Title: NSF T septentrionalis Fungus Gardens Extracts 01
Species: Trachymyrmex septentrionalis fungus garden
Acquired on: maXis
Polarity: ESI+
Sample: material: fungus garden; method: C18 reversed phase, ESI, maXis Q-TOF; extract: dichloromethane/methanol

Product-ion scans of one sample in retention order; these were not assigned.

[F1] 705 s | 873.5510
<mass>233.0645 255.2266 261.0261 277.1400 356.0596 381.1824 429.2808 489.3624 581.4536 593.2430 593.2913 594.3026 595.2885 599.2451 682.0693 700.4990 704.5925 743.5236 815.0040 870.7780 871.5784 873.5514</mass>
<I>5.19 9.24 9.55 4.98 5.92 7.17 6.44 7.68 4.46 5.50 25.85 7.89 3.95 3.95 5.50 6.34 5.09 7.48 4.15 5.61 7.27 100.00</I>

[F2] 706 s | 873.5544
<mass>239.0918 307.2719 403.1497 449.3469 592.2722 593.2806 594.2860 739.0428 759.5564 791.9736 814.5422 818.6714 866.7993 869.7180 873.5468</mass>
<I>7.44 4.75 6.09 4.34 4.86 10.95 6.20 6.71 3.92 8.37 3.51 3.62 3.00 3.31 100.00</I>

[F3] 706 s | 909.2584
<mass>221.0849 225.0417 239.0962 240.0926 299.0600 300.0638 355.0709 356.0669 357.0697 359.0269 360.0303 373.0814 415.0334 429.0905 430.0880 431.0834 521.2641 522.2562 556.2355 589.2414 607.2966 608.2883 633.2277 887.5638 888.5626 904.5658 905.5706 906.5746</mass>
<I>39.53 34.77 97.07 26.46 41.14 19.71 84.28 39.14 48.56 63.72 19.71 26.66 26.66 77.88 35.91 39.33 39.99 34.01 23.24 26.46 34.96 50.20 29.52 31.42 26.29 20.86 100.00 55.32</I>

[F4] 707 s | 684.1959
<mass>215.1439 221.0894 223.0644 225.0421 227.0299 239.0983 240.0910 266.9954 285.0106 295.1078 299.0639 341.0208 355.0706 356.0793 357.0634 359.0247 360.0204 361.0223 391.2809 400.9908 429.0888 429.1154 430.0785 495.2641 546.0507 551.3411 607.3980 668.5295</mass>
<I>14.09 9.95 15.64 38.23 13.95 42.11 13.56 17.44 10.98 11.63 13.82 51.03 54.93 20.67 24.55 100.00 23.13 41.60 11.63 14.47 28.17 14.34 11.50 18.74 12.02 11.88 12.66 13.82</I>

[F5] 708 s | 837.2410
<mass>222.0860 225.0542 233.1748 239.0924 240.0934 243.1376 266.9975 287.0097 297.2907 299.0623 300.1033 301.0614 303.0236 355.0656 356.0701 357.0740 358.0714 359.0267 361.0235 400.9834 415.0416 431.0908 475.0073 477.0070 491.0659 492.0601 833.5939 833.6527</mass>
<I>22.95 31.96 36.28 73.97 23.36 18.03 28.08 19.47 18.65 65.19 18.85 44.26 17.42 74.61 100.00 57.37 28.27 34.62 72.75 30.32 42.82 30.13 21.11 20.69 29.10 17.42 40.99 23.97</I>

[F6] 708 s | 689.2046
<mass>207.0320 225.0437 226.0461 227.0407 239.0960 241.0909 285.0070 286.0063 301.0602 341.0201 342.0235 343.0155 355.0725 356.0713 357.0663 358.0625 359.0286 360.0283 361.0285 362.0378 403.9880 420.9916 429.0858 430.0907 431.0899 432.0889 686.4363 687.4579</mass>
<I>12.24 39.23 13.53 18.90 44.09 16.93 18.05 12.02 16.93 21.97 14.70 27.10 17.55 40.41 29.00 30.30 64.40 44.21 100.00 13.70 12.35 12.81 17.44 23.47 31.86 14.98 15.76 13.75</I>

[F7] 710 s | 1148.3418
<mass>239.0925 268.9927 281.0472 297.0949 299.0632 299.1401 300.0758 301.0867 355.0703 356.0760 357.0685 358.0835 361.0148 369.1135 371.1035 372.1015 373.0792 415.0341 417.0337 429.0923 430.0918 431.0884 435.0400 445.1216 448.1309 504.1157 512.9584 564.0700</mass>
<I>14.31 6.23 10.88 10.76 15.53 6.23 9.17 12.96 100.00 15.28 44.51 7.34 6.48 13.21 48.17 36.43 6.60 9.17 7.09 15.28 39.97 8.44 7.70 19.92 8.68 22.74 7.95 7.82</I>

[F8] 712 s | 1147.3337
<mass>227.0149 239.0948 268.9861 285.0166 297.0805 299.0589 299.1331 300.0809 343.0087 355.0676 356.0747 356.1168 357.0650 359.0315 360.0348 363.0272 371.0997 372.1136 373.0899 376.0692 416.0341 429.0900 430.0873 431.0729 445.1140 446.1281 503.0966 505.1092</mass>
<I>10.46 23.07 9.77 12.16 17.96 27.39 9.77 17.96 10.23 100.00 56.01 14.55 33.18 18.41 9.89 9.55 68.99 30.22 35.57 10.34 20.23 82.28 21.70 11.93 27.95 9.66 23.97 10.57</I>

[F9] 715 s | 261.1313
<mass>183.0893 203.1826 205.1283 261.1312</mass>
<I>11.98 11.63 8.78 100.00</I>

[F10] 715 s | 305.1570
<mass>204.8506 228.8885 285.0403 303.1949 305.1540</mass>
<I>6.74 5.85 4.17 10.02 100.00</I>

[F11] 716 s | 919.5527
<mass>303.9664 362.1569 434.0453 503.2435 504.2334 505.2741 520.2503 565.2479 593.2628 594.2797 609.2647 622.2750 626.2709 641.2463 677.2858 682.2882 683.2647 790.0005 850.4901 857.5236 859.5133 873.5990 900.5266 901.5574 902.5541 917.5614 917.9680 919.5579</mass>
<I>13.38 13.20 11.03 21.70 20.97 14.83 21.34 28.56 11.03 24.23 13.38 12.66 14.10 13.93 15.92 11.21 12.84 17.36 13.56 19.53 16.27 15.19 17.54 13.75 18.26 100.00 12.12 60.06</I>

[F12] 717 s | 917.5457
<mass>344.1814 367.1287 418.1952 434.0709 503.2489 503.3451 504.2445 538.2543 539.2519 561.2621 576.2577 593.2910 595.2439 603.4006 607.2534 622.3080 626.2753 641.2691 678.3179 813.5286 833.5742 857.5170 899.5173 899.5949 900.5507 901.5619 915.5493 917.5413</mass>
<I>5.94 6.16 8.10 6.48 28.83 8.21 10.15 10.80 11.99 7.02 6.05 8.53 5.62 8.86 7.34 7.45 6.16 6.70 19.65 8.75 11.88 7.89 22.46 5.83 6.05 9.18 5.62 100.00</I>

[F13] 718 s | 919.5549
<mass>313.1214 355.0717 477.2605 483.2872 503.2495 504.2500 521.2593 537.2526 537.3690 564.2642 565.2454 593.2723 607.2657 622.2824 643.2418 677.3328 683.2819 752.5213 813.5382 830.5098 857.5266 869.5798 900.5319 901.5416 902.5659 916.5800 917.5429 919.5578</mass>
<I>7.46 8.89 7.46 8.45 63.23 37.87 10.86 10.10 11.41 12.07 18.44 13.39 8.67 8.45 8.01 9.77 7.46 7.46 8.56 12.51 13.39 7.46 8.78 18.01 19.87 8.45 75.29 100.00</I>

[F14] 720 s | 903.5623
<mass>221.0839 239.0969 299.0594 344.9812 355.0716 356.0691 359.0266 418.9921 429.0882 505.2248 515.2433 516.2459 520.2552 521.2526 575.2657 576.2658 577.2688 591.2609 606.2782 661.3008 662.3032 663.3233 823.5200 883.5414 884.5432 886.5452 901.5494 903.5686</mass>
<I>16.33 12.78 27.10 10.40 77.20 17.55 54.83 10.96 48.05 9.79 13.39 10.10 12.84 13.90 29.03 18.37 14.40 43.12 18.92 95.65 35.01 14.05 18.01 21.51 32.42 10.40 100.00 58.30</I>

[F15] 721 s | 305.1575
<mass>174.8726 233.9055 235.8919 240.8777 258.8850 303.1581 303.2400 305.1596</mass>
<I>7.03 7.12 8.25 2.95 6.25 7.03 5.21 100.00</I>

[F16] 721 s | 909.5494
<mass>221.0873 222.0872 225.0433 226.0457 239.0934 240.0967 281.0541 282.0485 285.0117 295.1022 296.0968 299.0598 300.0617 313.1172 341.0135 355.0688 356.0681 359.0281 360.0306 361.0261 373.0834 415.0370 419.9951 429.0905 430.0829 431.0884 503.1082 909.5547</mass>
<I>8.72 5.48 15.19 11.48 10.17 6.90 10.10 5.64 17.99 6.47 4.93 17.16 7.61 10.22 6.31 36.33 11.13 13.17 10.06 7.22 5.40 4.97 5.68 26.54 11.76 8.72 6.39 100.00</I>

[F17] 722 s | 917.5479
<mass>517.2270 518.2231 536.2392 552.2405 553.2344 554.2722 575.2494 579.2214 594.2758 595.2470 606.2582 607.2595 608.2592 611.2633 620.2268 621.2333 622.2334 639.2476 640.2446 677.2924 813.5789 885.5490 886.5702 889.5378 890.6095 899.5300 900.5344 917.5439</mass>
<I>17.85 13.21 8.66 23.71 14.78 8.22 9.89 19.95 9.01 16.02 12.25 14.44 12.77 17.15 9.19 19.07 22.66 100.00 84.23 15.31 11.02 11.37 10.76 10.32 9.45 29.49 12.25 38.77</I>

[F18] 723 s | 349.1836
<mass>248.1331 249.1116 302.1803 346.3491 347.1764 349.1818</mass>
<I>9.01 5.46 6.01 8.19 6.55 100.00</I>

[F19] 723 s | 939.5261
<mass>198.0425 341.0367 355.0764 371.1075 431.0840 529.2318 531.2310 535.2352 536.2351 566.0600 569.1994 573.2094 574.2192 575.2479 585.2122 602.2125 617.2274 661.2490 662.2336 792.4747 810.9783 813.5305 814.5214 815.0385 815.5497 835.4973 836.5246 837.4901</mass>
<I>17.15 12.40 27.83 15.78 12.23 33.11 13.76 68.07 21.90 14.26 13.07 22.58 13.07 16.13 17.49 14.43 28.17 17.65 48.22 13.07 12.56 100.00 60.45 12.56 40.23 26.66 25.98 14.60</I>

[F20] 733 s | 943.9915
<mass>216.8288 277.0886 283.2851 313.2421 341.0455 351.1603 438.0406 506.7849 548.1733 586.1803 602.6970 606.2333 614.9034 628.5814 664.6194 669.8894 682.6343 682.9181 683.6383 684.6425 750.9301 751.1164 807.4928 820.0348 837.2964 844.5031 925.6758 944.0006</mass>
<I>12.22 10.61 12.87 13.34 15.92 11.90 14.64 11.10 10.77 14.47 11.25 15.60 11.10 13.02 25.24 15.43 100.00 11.58 49.19 15.92 22.02 15.60 10.77 13.50 10.93 14.95 13.34 64.79</I>

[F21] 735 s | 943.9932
<mass>214.9187 228.8742 230.8986 246.8999 265.2498 292.9709 300.2906 362.8856 391.0146 439.1606 482.2317 540.2242 551.5059 597.1802 603.7720 664.6183 670.4692 682.6489 683.6412 739.5218 749.0784 762.5530 822.0917 826.9454 867.1050 891.0984 911.9218 943.9870</mass>
<I>12.74 9.26 10.46 9.04 9.69 7.62 7.08 7.51 11.66 7.95 9.04 10.24 10.57 9.04 7.08 13.61 10.24 15.14 10.24 8.61 11.11 10.89 10.78 7.30 7.95 8.93 9.26 100.00</I>

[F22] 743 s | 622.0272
<mass>214.9247 262.8371 302.8148 304.8525 356.2825 368.9830 375.0440 408.7205 409.7619 418.0258 422.7057 432.6937 438.7345 446.4783 477.9914 485.7120 488.9583 491.7046 492.7394 516.3267 540.0043 549.7466 559.0227 569.1274 577.2632 583.3880 614.0981 622.0347</mass>
<I>14.09 14.50 8.37 12.27 11.58 11.30 9.34 19.25 9.20 9.34 10.74 11.58 11.30 10.32 8.65 12.70 8.92 9.63 11.02 11.58 37.38 10.32 9.90 9.20 11.58 10.88 10.46 100.00</I>

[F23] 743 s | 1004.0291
<mass>229.8975 230.8896 280.8969 318.9330 337.1915 352.0708 362.8516 414.7982 520.7927 594.7163 622.0220 671.7267 693.5525 716.1531 735.5174 752.2597 784.9717 840.5446 867.1761 890.9760 897.9507 921.9984 933.4112 943.9862 944.3632 945.0267 978.9755 1001.9911</mass>
<I>9.14 14.16 9.44 8.40 7.08 7.67 7.23 8.85 9.59 11.94 13.27 10.33 15.49 9.29 8.85 10.91 10.62 16.37 12.68 11.51 7.52 13.43 10.91 100.00 9.44 18.29 7.97 17.99</I>

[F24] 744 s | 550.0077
<mass>168.9432 186.0277 214.9184 319.9907 384.7018 386.8542 395.9875 401.0933 409.2998 418.3894 421.2061 428.2326 431.4855 432.8345 438.3259 449.7349 452.6606 453.2475 458.2101 458.7325 466.7606 472.2840 481.7722 485.4653 488.1809 488.7927 493.9972 543.9074</mass>
<I>57.91 73.10 62.06 57.23 77.25 82.76 75.20 100.00 73.10 69.68 68.26 69.68 81.40 55.86 79.30 67.58 62.06 77.25 95.85 59.33 66.21 68.26 88.96 56.54 63.43 55.86 63.43 53.81</I>

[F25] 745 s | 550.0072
<mass>289.9869 341.9617 359.2519 371.7679 377.0161 387.0089 396.2267 407.0932 411.8733 412.7265 416.9973 429.2188 432.5016 437.8355 439.2921 440.9028 455.0375 455.3611 476.7061 476.7760 487.7342 489.1304 489.6945 520.5828 523.8846 527.9955 529.1747 545.9622</mass>
<I>100.00 64.50 38.79 36.62 44.26 28.96 42.63 44.26 55.76 44.80 50.29 37.70 73.78 40.99 59.03 31.69 32.25 51.90 32.25 58.45 35.52 33.89 40.43 55.76 28.42 32.79 27.88 33.89</I>

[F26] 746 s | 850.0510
<mass>220.9333 296.9607 325.9534 343.9513 406.0167 476.7031 513.6862 513.7755 545.3916 587.0612 664.1624 666.5979 677.0109 680.2527 692.7067 700.5775 717.8593 719.9410 731.7975 755.7098 785.7690 806.9895 808.0007 808.0693 809.0196 810.0229 844.5221 850.0622</mass>
<I>17.27 10.82 9.68 9.48 11.00 12.15 12.15 13.66 28.66 14.04 13.66 11.38 12.71 15.94 11.77 9.30 8.54 13.85 10.44 16.32 12.71 8.73 100.00 17.46 17.46 13.85 10.44 9.87</I>

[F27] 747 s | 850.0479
<mass>306.8833 377.1023 501.3363 550.8124 565.7081 574.7582 578.7030 589.3104 596.3148 605.7958 625.4047 629.8386 640.8926 641.7577 642.2357 665.5251 697.5044 701.8198 705.0701 711.9106 714.6190 725.6074 742.7027 746.6700 807.8637 807.9979 809.0097 833.3289</mass>
<I>11.94 10.13 6.27 9.05 8.33 8.69 14.72 7.48 8.44 7.48 8.33 12.78 8.44 15.08 10.61 6.51 9.17 8.56 6.27 6.99 7.48 8.56 7.72 6.51 6.27 100.00 17.97 6.63</I>

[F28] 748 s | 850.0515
<mass>226.9798 325.9300 360.0154 366.9919 370.8869 399.1785 458.9439 492.8155 513.3008 520.0617 540.8068 541.8621 564.9401 584.7354 585.0021 585.4966 642.6592 642.7908 674.6234 677.3558 682.8014 692.8907 699.7217 751.5756 801.4562 808.0000 809.0025 810.0067</mass>
<I>10.75 11.94 9.25 11.79 5.82 9.55 11.34 10.89 11.19 10.30 8.51 8.06 11.49 9.85 10.00 12.68 8.21 8.65 15.37 7.76 10.75 10.60 9.25 12.54 5.37 100.00 41.50 12.84</I>

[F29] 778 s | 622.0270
<mass>276.9702 333.9958 344.8965 358.0252 380.8932 403.7547 410.7563 422.9302 432.8583 435.0133 438.8643 459.1299 472.9558 474.8828 476.0004 498.8035 501.9514 514.1292 538.9175 540.0049 558.0100 559.0223 562.3040 567.1838 574.8118 587.0541 589.8176 622.0302</mass>
<I>8.83 4.68 7.01 6.75 7.79 5.84 6.23 4.68 6.88 9.35 11.17 8.70 8.83 5.19 5.45 9.09 10.65 4.42 6.62 16.10 6.49 7.53 5.07 9.61 12.85 5.45 6.49 100.00</I>

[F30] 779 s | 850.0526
<mass>454.7664 471.2122 503.6713 507.4549 510.7586 591.7969 594.6453 600.6801 606.8012 608.8106 614.8824 648.7904 655.9807 660.7624 662.8974 666.7804 719.6984 730.8848 734.7083 748.8344 787.0152 807.9970 808.7620 809.0026 810.9890</mass>
<I>9.41 3.36 5.94 8.96 9.97 4.48 4.03 5.60 5.37 9.52 5.82 7.17 5.37 6.38 7.84 14.44 4.25 4.48 7.62 7.17 4.03 100.00 3.02 18.14 3.25</I>

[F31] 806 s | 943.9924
<mass>225.1118 337.1098 388.8799 422.3757 472.0702 556.8545 600.7176 600.8986 606.8807 652.7953 672.3485 678.9838 698.9336 709.6796 712.6727 733.7887 737.8909 760.1537 767.0165 790.6786 795.9606 815.7859 822.8069 943.9981</mass>
<I>9.72 7.98 9.60 3.37 8.11 9.60 7.73 8.36 12.22 6.23 8.36 6.23 4.86 5.36 4.86 7.48 4.99 8.61 6.86 7.60 5.98 6.73 8.85 100.00</I>

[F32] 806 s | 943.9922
<mass>371.6717 462.9020 610.9030 632.9857 644.8498 661.7398 670.8867 684.5869 688.5563 722.2026 723.6327 723.7836 741.3671 785.0023 831.0981 926.9594 931.7492 934.9147 938.6366 943.9896</mass>
<I>10.07 4.15 8.29 11.61 4.27 7.23 8.17 8.17 5.92 8.41 5.80 4.03 9.59 9.24 6.99 4.15 7.94 7.23 6.52 100.00</I>

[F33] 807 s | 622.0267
<mass>306.0105 329.9041 344.0078 352.9373 360.8053 370.8737 373.9667 376.7924 385.8416 392.8642 420.7995 440.8893 451.0495 452.7813 477.9930 489.9901 499.0287 499.1807 505.8427 524.8556 532.6351 540.0086 541.0154 558.0165 622.0325</mass>
<I>7.95 8.29 11.33 10.83 7.10 12.52 9.47 5.41 16.75 8.80 10.32 10.66 8.12 5.92 8.97 16.75 17.76 10.83 12.52 12.85 11.33 35.69 5.58 17.76 100.00</I>

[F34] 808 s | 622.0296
<mass>309.1221 346.9893 393.9701 394.0474 398.8699 413.9828 431.2057 431.9866 435.0554 444.8921 450.8770 455.9644 457.9950 463.7966 470.9263 475.0359 479.9817 489.0932 510.9005 540.0046 558.0271 565.3105 602.0261 622.0276</mass>
<I>5.27 8.78 4.26 4.60 8.45 6.94 4.35 4.26 4.18 4.51 5.60 2.17 6.27 6.10 4.60 6.10 6.77 4.43 6.60 13.96 3.01 4.18 2.67 100.00</I>

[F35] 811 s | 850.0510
<mass>359.0241 376.9718 409.9957 443.2882 580.7849 584.7122 589.9259 596.7025 632.4844 645.8130 659.7497 676.8981 680.7645 681.2527 712.3932 730.8003 739.1475 808.0029 809.0094</mass>
<I>17.87 10.46 13.12 14.06 5.89 6.46 6.08 11.03 12.16 13.88 9.12 14.45 9.31 13.68 10.83 6.27 12.55 100.00 15.01</I>

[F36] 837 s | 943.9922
<mass>239.1311 380.6656 410.2887 486.8641 520.7872 537.9453 575.9859 608.8107 621.8734 644.8773 659.0437 690.6263 706.8112 717.5872 728.6979 738.7216 742.7689 750.6988 763.7221 826.9535 921.9949 940.9662 943.9930</mass>
<I>5.95 5.40 5.29 9.37 4.85 11.47 8.27 3.97 3.86 6.84 6.62 7.39 4.74 3.86 5.73 9.15 5.40 5.07 4.74 5.51 4.74 5.40 100.00</I>

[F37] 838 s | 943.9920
<mass>298.8988 463.8429 473.3688 522.6531 530.8759 578.7891 606.7480 696.6649 716.8469 746.9623 789.9983 810.9095 928.6652 933.4172 942.0029 943.9952</mass>
<I>6.98 3.91 4.19 3.72 7.17 5.03 4.84 4.84 4.38 5.12 10.61 2.79 6.80 2.79 4.66 100.00</I>

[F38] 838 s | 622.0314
<mass>321.0060 324.9307 329.9569 336.9147 354.9680 369.9283 392.0647 393.1202 393.9671 408.8464 409.9450 411.9800 435.9786 457.9049 475.9963 497.2052 502.1088 522.7609 540.0076 558.0139 622.0297</mass>
<I>9.81 14.28 7.20 10.19 6.59 10.93 7.20 6.46 6.96 7.33 12.55 11.18 4.35 7.82 6.46 7.45 13.17 12.05 24.35 5.96 100.00</I>

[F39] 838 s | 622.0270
<mass>206.9701 285.0580 316.0936 320.9612 338.1003 339.2228 361.7992 399.8482 415.9499 416.0437 419.2705 420.0146 436.9953 442.3520 456.8893 457.9916 470.8914 477.9738 482.8456 502.9182 519.7465 520.8116 558.0126 565.8632 571.4814 622.0301</mass>
<I>7.30 6.62 8.55 7.75 7.75 7.41 5.70 7.30 7.87 10.72 9.12 5.47 8.67 8.09 6.27 10.03 7.75 5.13 4.22 5.82 6.04 5.47 4.56 5.93 8.89 100.00</I>

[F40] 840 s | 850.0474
<mass>400.9378 483.8438 569.0299 571.0529 590.7413 592.8511 595.0420 632.7679 641.8665 642.7894 656.0100 663.0007 676.0705 678.7922 807.9980 808.9873 810.0256</mass>
<I>8.27 5.98 8.05 5.66 7.40 5.87 8.49 7.18 7.29 3.70 10.34 6.96 5.66 3.70 100.00 10.99 4.03</I>

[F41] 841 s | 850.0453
<mass>542.8066 555.0164 562.9550 580.6440 619.8443 626.7435 630.6712 640.8893 647.7430 650.7241 653.2422 694.7548 762.7299 776.6194 808.0056 808.1510 808.9931 809.0508</mass>
<I>3.88 7.01 4.86 5.50 11.00 9.71 3.88 5.18 4.64 9.17 4.42 7.66 8.09 6.58 100.00 3.23 25.78 11.65</I>
